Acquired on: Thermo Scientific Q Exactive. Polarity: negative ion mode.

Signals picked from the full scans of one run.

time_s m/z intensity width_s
204 99.020 3.6e4 99
204 110.976 3.0e4 27
204 143.108 2.6e5 118
204 199.170 2.4e5 88
204 145.070 1.2e5 13
205 171.139 2.1e5 113
205 87.045 1.7e5 72
205 141.070 1.6e5 15
205 172.958 1.5e5 41
205 185.154 7.3e4 77
205 229.992 6.1e4 18
205 100.040 6.0e4 24
205 121.072 4.1e4 27
205 157.006 3.5e4 60
205 155.064 3.2e4 39
206 128.072 3.4e5 31
206 256.236 2.6e5 107
206 281.248 9.2e4 110
206 80.917 4.2e4 85
206 519.347 3.6e4 48
206 142.925 3.1e4 62
207 101.061 1.7e5 82
207 166.996 6.3e4 5
207 156.005 6.2e4 63
207 108.046 5.6e4 135
207 96.009 2.9e4 68
207 227.202 9.5e4 100
207 154.051 2.9e4 59
208 150.039 9.9e4 23
208 230.047 9.9e4 23
208 301.217 7.4e4 74
208 78.919 3.5e4 78
208 346.260 3.0e4 43
209 119.947 3.2e4 29
210 245.043 2.3e5 40
210 205.160 5.9e4 62
210 255.196 3.7e4 38
210 149.047 1.1e5 26
210 163.988 3.2e4 65
211 130.041 2.6e5 3
211 131.071 1.5e5 86
211 362.106 2.9e4 19
212 144.012 3.0e4 23
213 83.050 3.3e4 13
213 156.060 3.1e4 112
214 277.084 2.9e4 22
215 164.058 8.5e4 17
216 140.963 1.6e5 10
216 181.966 6.4e4 36
216 295.040 3.4e4 21
216 146.046 4.4e4 20
216 182.922 3.5e4 12
217 123.964 1.0e5 10
217 120.987 3.1e4 15
218 79.957 2.7e5 22
219 118.005 3.0e4 66
221 246.981 3.1e4 12
222 181.135 7.2e4 152
222 143.991 3.2e4 36
224 165.034 2.9e5 26
224 124.052 1.6e5 4
224 141.071 1.5e5 4
224 142.998 3.2e4 6
226 141.070 1.8e5 4
227 123.963 3.3e5 4
227 102.056 5.3e4 72
227 155.108 4.4e4 138
229 124.051 1.9e5 2
229 206.942 5.2e4 143
230 419.957 4.7e4 11
230 83.050 3.3e4 7
230 141.071 1.7e5 7
230 140.964 1.6e5 5
230 130.135 1.3e5 5
230 83.001 5.1e4 5
230 142.998 3.4e4 22
230 120.987 3.1e4 8
231 251.018 6.3e4 9
231 150.023 1.7e5 10
231 81.953 9.2e4 19
231 499.051 6.1e4 9
231 341.979 4.1e4 12
231 120.979 3.3e4 5
232 521.033 7.5e4 10
232 348.087 5.5e4 41
232 543.014 5.0e4 14
232 401.946 3.6e4 6
232 111.947 3.6e4 12
232 286.978 3.3e4 11
233 106.981 1.5e5 16
233 80.965 3.8e4 11
233 179.989 3.6e4 28
233 187.003 3.5e4 20
233 125.004 1.7e5 14
234 83.001 6.0e4 37
234 72.009 3.5e4 67
234 164.035 2.9e5 43
234 176.093 2.9e5 24
234 124.991 1.6e5 17
234 121.031 1.5e5 117
